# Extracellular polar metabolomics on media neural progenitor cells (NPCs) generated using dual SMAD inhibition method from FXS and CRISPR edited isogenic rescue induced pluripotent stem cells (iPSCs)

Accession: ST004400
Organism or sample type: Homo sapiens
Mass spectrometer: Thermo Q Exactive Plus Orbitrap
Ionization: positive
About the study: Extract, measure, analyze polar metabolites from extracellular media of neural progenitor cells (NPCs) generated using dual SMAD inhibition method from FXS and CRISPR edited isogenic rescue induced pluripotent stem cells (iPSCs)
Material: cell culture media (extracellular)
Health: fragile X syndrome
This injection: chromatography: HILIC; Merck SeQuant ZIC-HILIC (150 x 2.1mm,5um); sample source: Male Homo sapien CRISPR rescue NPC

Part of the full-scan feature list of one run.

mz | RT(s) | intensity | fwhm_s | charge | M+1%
338.908 | 966 | 4.7e4 | 42 | - | -
253.147 | 966 | 4.5e4 | 14 | - | -
142.142 | 966 | 3.9e4 | 29 | - | -
81.070 | 966 | 3.7e4 | 36 | - | -
126.102 | 967 | 2.8e5 | 9 | - | -
152.107 | 967 | 4.9e4 | 23 | - | -
316.950 | 967 | 3.1e4 | 12 | - | -
158.117 | 969 | 4.5e4 | 52 | - | -
164.107 | 969 | 4.0e4 | 41 | - | -
154.122 | 969 | 3.7e4 | 17 | - | -
118.091 | 973 | 7.4e4 | 39 | - | -
148.144 | 973 | 5.1e4 | 14 | - | -
160.116 | 975 | 4.4e4 | 19 | - | -
475.883 | 975 | 4.3e4 | 16 | - | -
150.055 | 975 | 3.5e4 | 13 | - | -
182.129 | 975 | 2.9e4 | 13 | - | -
121.076 | 976 | 3.7e4 | 22 | - | -
186.112 | 976 | 3.5e4 | 27 | - | -
114.105 | 976 | 3.1e4 | 7 | - | -
97.029 | 979 | 3.8e4 | 17 | - | -
360.149 | 980 | 6.3e4 | 20 | - | -
149.096 | 980 | 4.1e4 | 19 | - | -
194.129 | 980 | 3.7e4 | 9 | - | -
130.123 | 980 | 3.4e4 | 23 | - | -
71.069 | 985 | 5.9e4 | 54 | - | -
